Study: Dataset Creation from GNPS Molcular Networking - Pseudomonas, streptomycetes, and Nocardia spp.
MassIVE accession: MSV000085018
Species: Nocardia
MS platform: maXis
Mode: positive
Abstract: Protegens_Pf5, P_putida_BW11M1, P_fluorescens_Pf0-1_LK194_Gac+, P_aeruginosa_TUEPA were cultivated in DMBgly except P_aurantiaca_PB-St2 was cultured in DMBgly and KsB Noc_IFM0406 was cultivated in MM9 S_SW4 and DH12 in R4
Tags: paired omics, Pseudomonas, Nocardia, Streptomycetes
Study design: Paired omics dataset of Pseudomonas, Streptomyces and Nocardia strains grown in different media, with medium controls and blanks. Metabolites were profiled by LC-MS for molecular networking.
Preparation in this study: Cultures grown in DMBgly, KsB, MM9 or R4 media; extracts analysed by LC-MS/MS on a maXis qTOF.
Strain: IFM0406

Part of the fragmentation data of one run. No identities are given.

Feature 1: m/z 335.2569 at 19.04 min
m/z 162.9746 (I=1); m/z 176.9898 (I=2); m/z 180.9862 (I=1); m/z 183.0017 (I=1); m/z 190.9699 (I=1); m/z 194.9986 (I=1); m/z 198.9946 (I=2); m/z 208.9804 (I=2); m/z 213.0110 (I=3); m/z 226.9889 (I=3); m/z 227.0410 (I=1); m/z 231.0210 (I=3); m/z 240.9610 (I=1); m/z 264.1220 (I=1); m/z 286.1806 (I=2); m/z 291.1665 (I=1); m/z 304.1925 (I=7); m/z 305.1950 (I=2); m/z 309.1751 (I=3); m/z 332.2594 (I=2); m/z 333.2413 (I=25); m/z 335.2567 (I=100)

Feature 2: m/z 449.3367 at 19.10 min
m/z 123.0657 (I=1); m/z 135.0658 (I=2); m/z 149.0690 (I=7); m/z 151.0848 (I=3); m/z 151.0972 (I=6); m/z 180.1003 (I=5); m/z 181.0957 (I=23); m/z 182.0987 (I=2); m/z 194.1160 (I=1); m/z 205.0957 (I=2); m/z 206.1032 (I=2); m/z 235.1061 (I=2); m/z 237.1218 (I=5); m/z 249.1221 (I=2); m/z 334.2732 (I=9); m/z 335.2764 (I=2); m/z 363.3121 (I=2); m/z 376.3201 (I=2); m/z 401.3159 (I=1); m/z 417.3105 (I=2); m/z 419.3252 (I=2); m/z 449.3366 (I=100)

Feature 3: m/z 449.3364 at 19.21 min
m/z 123.0656 (I=1); m/z 135.0657 (I=2); m/z 149.0690 (I=7); m/z 151.0845 (I=3); m/z 151.0971 (I=6); m/z 180.1002 (I=5); m/z 181.0956 (I=22); m/z 182.0987 (I=2); m/z 205.0956 (I=2); m/z 206.1033 (I=2); m/z 235.1064 (I=2); m/z 237.1219 (I=6); m/z 249.1223 (I=2); m/z 334.2730 (I=9); m/z 335.2769 (I=2); m/z 363.3119 (I=2); m/z 376.3202 (I=1); m/z 401.3156 (I=1); m/z 417.3102 (I=2); m/z 418.3159 (I=1); m/z 419.3256 (I=2); m/z 449.3365 (I=100)

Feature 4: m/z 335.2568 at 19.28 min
m/z 146.9794 (I=8); m/z 166.1334 (I=12); m/z 176.9902 (I=7); m/z 190.9685 (I=6); m/z 194.9999 (I=8); m/z 198.9949 (I=7); m/z 208.9800 (I=7); m/z 213.0109 (I=24); m/z 217.0049 (I=9); m/z 226.0419 (I=8); m/z 226.9896 (I=15); m/z 227.9904 (I=6); m/z 231.0228 (I=15); m/z 236.2011 (I=6); m/z 240.9613 (I=6); m/z 241.0065 (I=9); m/z 274.9350 (I=6); m/z 278.9315 (I=5); m/z 292.9448 (I=5); m/z 304.1909 (I=5); m/z 333.2415 (I=100); m/z 335.2569 (I=46)

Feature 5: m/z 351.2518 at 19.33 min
m/z 135.1169 (I=2); m/z 147.1185 (I=2); m/z 149.1314 (I=2); m/z 180.9842 (I=2); m/z 221.1165 (I=12); m/z 230.9840 (I=2); m/z 231.0218 (I=3); m/z 250.9400 (I=2); m/z 256.9391 (I=2); m/z 260.9188 (I=2); m/z 261.2217 (I=2); m/z 274.9338 (I=2); m/z 276.1210 (I=2); m/z 285.1814 (I=4); m/z 300.9588 (I=2); m/z 308.2962 (I=2); m/z 311.1903 (I=4); m/z 335.1894 (I=2); m/z 335.2097 (I=2); m/z 349.1847 (I=10); m/z 349.3570 (I=2); m/z 351.2526 (I=100)

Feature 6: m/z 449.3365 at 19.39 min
m/z 135.0657 (I=2); m/z 149.0690 (I=6); m/z 151.0845 (I=3); m/z 151.0967 (I=5); m/z 180.1001 (I=5); m/z 181.0359 (I=2); m/z 181.0953 (I=21); m/z 182.0992 (I=2); m/z 185.0302 (I=2); m/z 199.0464 (I=4); m/z 205.0958 (I=2); m/z 235.1059 (I=2); m/z 237.1220 (I=6); m/z 280.2647 (I=2); m/z 311.2594 (I=11); m/z 312.2621 (I=3); m/z 334.2727 (I=9); m/z 335.2776 (I=2); m/z 363.3125 (I=2); m/z 417.3091 (I=2); m/z 419.3252 (I=2); m/z 449.3364 (I=100)

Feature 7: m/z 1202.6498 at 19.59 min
m/z 158.9642 (I=1); m/z 226.9523 (I=3); m/z 1202.6504 (I=100)

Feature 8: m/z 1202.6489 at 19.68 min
m/z 226.9526 (I=1); m/z 609.8115 (I=1); m/z 610.3141 (I=1); m/z 1202.6499 (I=100)

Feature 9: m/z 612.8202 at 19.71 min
m/z 160.0766 (I=4); m/z 286.9913 (I=9); m/z 425.6962 (I=3); m/z 560.2783 (I=12); m/z 560.7794 (I=6); m/z 585.8021 (I=6); m/z 586.3025 (I=9); m/z 586.8050 (I=5); m/z 591.8017 (I=4); m/z 592.3032 (I=4); m/z 594.8068 (I=4); m/z 595.3085 (I=5); m/z 600.8068 (I=19); m/z 601.3083 (I=28); m/z 601.8102 (I=12); m/z 602.3111 (I=4); m/z 609.8121 (I=51); m/z 610.3139 (I=96); m/z 610.8151 (I=40); m/z 611.2523 (I=12); m/z 611.3162 (I=13); m/z 612.8207 (I=100)

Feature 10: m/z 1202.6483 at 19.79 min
m/z 158.9650 (I=1); m/z 226.9522 (I=2); m/z 1202.6503 (I=100)

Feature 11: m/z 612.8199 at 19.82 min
m/z 160.0760 (I=6); m/z 181.1593 (I=8); m/z 189.1028 (I=6); m/z 240.1969 (I=5); m/z 268.1917 (I=4); m/z 286.9914 (I=10); m/z 452.2328 (I=11); m/z 551.2725 (I=7); m/z 560.2779 (I=45); m/z 560.7789 (I=22); m/z 585.8014 (I=6); m/z 586.3027 (I=9); m/z 600.8066 (I=17); m/z 601.3083 (I=23); m/z 601.8100 (I=12); m/z 603.8134 (I=4); m/z 609.8116 (I=41); m/z 610.3140 (I=81); m/z 610.8149 (I=29); m/z 611.2517 (I=12); m/z 611.3162 (I=12); m/z 612.8204 (I=100)

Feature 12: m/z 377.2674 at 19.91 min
m/z 127.0939 (I=7); m/z 133.0853 (I=6); m/z 161.1348 (I=3); m/z 183.0067 (I=4); m/z 195.1241 (I=4); m/z 242.9620 (I=5); m/z 259.2457 (I=5); m/z 265.2658 (I=5); m/z 267.1631 (I=17); m/z 268.1669 (I=4); m/z 285.1751 (I=59); m/z 286.1787 (I=9); m/z 288.9485 (I=4); m/z 303.1854 (I=96); m/z 304.1901 (I=14); m/z 321.3282 (I=10); m/z 329.3237 (I=15); m/z 330.3304 (I=5); m/z 344.2598 (I=3); m/z 375.2516 (I=5); m/z 375.3072 (I=4); m/z 377.2678 (I=100)

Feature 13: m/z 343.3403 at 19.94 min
m/z 125.1323 (I=3); m/z 127.0941 (I=9); m/z 129.1095 (I=3); m/z 147.1203 (I=3); m/z 161.1362 (I=4); m/z 175.1518 (I=4); m/z 189.1675 (I=4); m/z 211.0125 (I=6); m/z 225.0287 (I=5); m/z 267.1641 (I=20); m/z 285.1747 (I=62); m/z 286.1783 (I=8); m/z 296.2956 (I=8); m/z 303.1853 (I=100); m/z 304.1889 (I=12); m/z 305.2175 (I=3); m/z 321.1954 (I=3)

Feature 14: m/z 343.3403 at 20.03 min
m/z 127.0940 (I=6); m/z 211.0129 (I=3); m/z 267.1642 (I=22); m/z 285.1748 (I=66); m/z 286.1781 (I=8); m/z 303.1852 (I=100); m/z 304.1887 (I=12)

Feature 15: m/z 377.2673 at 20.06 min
m/z 267.1644 (I=20); m/z 268.1688 (I=3); m/z 285.1746 (I=67); m/z 286.1778 (I=11); m/z 303.1854 (I=100); m/z 304.1881 (I=16); m/z 305.2193 (I=4); m/z 321.1958 (I=4); m/z 329.3248 (I=6); m/z 377.2663 (I=6)

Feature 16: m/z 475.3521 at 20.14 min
m/z 135.0658 (I=1); m/z 149.0689 (I=5); m/z 151.0845 (I=3); m/z 151.0971 (I=3); m/z 180.1002 (I=2); m/z 181.0954 (I=19); m/z 182.0986 (I=2); m/z 195.0035 (I=2); m/z 205.0951 (I=1); m/z 206.1032 (I=2); m/z 235.1057 (I=1); m/z 237.1217 (I=5); m/z 249.1221 (I=1); m/z 360.2888 (I=6); m/z 361.2932 (I=2); m/z 389.3278 (I=3); m/z 402.3354 (I=1); m/z 443.3266 (I=2); m/z 444.3324 (I=1); m/z 445.3408 (I=3); m/z 473.3453 (I=3); m/z 475.3521 (I=100)

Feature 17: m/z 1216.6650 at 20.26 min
m/z 158.9647 (I=1); m/z 226.9522 (I=5); m/z 1216.6655 (I=100)

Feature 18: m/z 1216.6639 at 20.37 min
m/z 616.8206 (I=1); m/z 617.3217 (I=1); m/z 1216.6658 (I=100)

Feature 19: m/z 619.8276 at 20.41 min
m/z 160.0764 (I=4); m/z 592.8097 (I=6); m/z 593.3105 (I=9); m/z 593.8124 (I=5); m/z 598.8095 (I=3); m/z 599.3117 (I=4); m/z 601.8147 (I=4); m/z 602.3165 (I=5); m/z 607.8146 (I=17); m/z 608.3163 (I=26); m/z 608.8177 (I=13); m/z 609.3184 (I=3); m/z 616.8199 (I=52); m/z 617.3215 (I=100); m/z 617.8230 (I=38); m/z 618.3241 (I=14); m/z 619.8282 (I=96)

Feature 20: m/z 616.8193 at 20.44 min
m/z 160.0763 (I=1); m/z 283.0199 (I=1); m/z 432.7040 (I=3); m/z 433.2047 (I=1); m/z 437.2048 (I=1); m/z 483.2278 (I=1); m/z 592.8089 (I=10); m/z 593.3112 (I=7); m/z 593.8118 (I=3); m/z 598.8093 (I=3); m/z 599.3103 (I=2); m/z 601.8142 (I=5); m/z 602.3162 (I=3); m/z 602.8174 (I=2); m/z 607.8146 (I=28); m/z 608.3162 (I=20); m/z 608.8178 (I=8); m/z 609.3186 (I=2); m/z 609.8139 (I=1); m/z 610.8228 (I=2); m/z 611.3241 (I=1); m/z 616.8198 (I=100)

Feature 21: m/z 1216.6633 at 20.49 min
m/z 226.9524 (I=1); m/z 377.2675 (I=1); m/z 616.8187 (I=1); m/z 617.3209 (I=1); m/z 848.3361 (I=2); m/z 849.3371 (I=1); m/z 850.3345 (I=1); m/z 851.3358 (I=1); m/z 864.3083 (I=1); m/z 866.3101 (I=1); m/z 1216.6659 (I=100)

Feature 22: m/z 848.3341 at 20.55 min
m/z 389.2786 (I=5); m/z 390.2827 (I=1); m/z 436.0407 (I=1); m/z 438.0410 (I=1); m/z 454.0517 (I=1); m/z 476.2760 (I=1); m/z 482.0463 (I=18); m/z 483.0490 (I=4); m/z 484.0457 (I=11); m/z 485.0485 (I=2); m/z 498.2582 (I=1); m/z 848.3351 (I=100)

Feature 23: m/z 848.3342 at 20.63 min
m/z 389.2787 (I=5); m/z 390.2816 (I=1); m/z 436.0405 (I=1); m/z 438.0404 (I=1); m/z 482.0464 (I=18); m/z 483.0494 (I=4); m/z 484.0456 (I=11); m/z 485.0486 (I=2); m/z 848.3352 (I=100)

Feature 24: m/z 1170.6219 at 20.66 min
m/z 158.9646 (I=1); m/z 203.0526 (I=1); m/z 226.9523 (I=4); m/z 313.2752 (I=1); m/z 377.2672 (I=1); m/z 437.2038 (I=2); m/z 482.3220 (I=1); m/z 573.1813 (I=1); m/z 580.3140 (I=1); m/z 595.2865 (I=6); m/z 596.2895 (I=3); m/z 597.2899 (I=1); m/z 617.2674 (I=1); m/z 629.3926 (I=1); m/z 848.3352 (I=10); m/z 849.3383 (I=4); m/z 850.3352 (I=7); m/z 851.3386 (I=3); m/z 852.3411 (I=1); m/z 1170.6237 (I=100)

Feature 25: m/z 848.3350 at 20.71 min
m/z 158.9647 (I=1); m/z 226.9524 (I=1); m/z 389.2789 (I=4); m/z 390.2821 (I=1); m/z 436.0412 (I=1); m/z 437.2053 (I=2); m/z 482.0466 (I=17); m/z 483.0501 (I=3); m/z 484.0458 (I=11); m/z 485.0494 (I=2); m/z 595.2808 (I=1); m/z 848.3354 (I=100)

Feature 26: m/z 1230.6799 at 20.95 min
m/z 158.9644 (I=1); m/z 226.9527 (I=5); m/z 1230.6812 (I=100)

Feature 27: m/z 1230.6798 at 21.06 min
m/z 226.9524 (I=1); m/z 1228.6683 (I=1); m/z 1230.6820 (I=100)

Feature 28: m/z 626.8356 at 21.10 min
m/z 160.0760 (I=4); m/z 599.8176 (I=5); m/z 600.3185 (I=8); m/z 600.8200 (I=4); m/z 606.3188 (I=3); m/z 608.8224 (I=3); m/z 609.3243 (I=4); m/z 614.8227 (I=14); m/z 615.3241 (I=22); m/z 615.8256 (I=10); m/z 616.3265 (I=3); m/z 617.8297 (I=3); m/z 623.8277 (I=44); m/z 624.3295 (I=87); m/z 624.8309 (I=35); m/z 625.3318 (I=14); m/z 626.8364 (I=100)

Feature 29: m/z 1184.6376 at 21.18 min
m/z 226.9522 (I=1); m/z 600.8060 (I=1); m/z 601.3080 (I=1); m/z 1184.6396 (I=100)

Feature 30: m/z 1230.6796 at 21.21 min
m/z 158.9650 (I=1); m/z 226.9523 (I=5); m/z 435.1728 (I=1); m/z 600.8060 (I=1); m/z 601.3093 (I=1); m/z 812.4333 (I=1); m/z 913.4852 (I=2); m/z 1154.6161 (I=1); m/z 1155.6185 (I=1); m/z 1162.6580 (I=2); m/z 1163.6580 (I=1); m/z 1184.6359 (I=2); m/z 1185.6390 (I=2); m/z 1186.6459 (I=1); m/z 1228.6669 (I=1); m/z 1230.6813 (I=100)
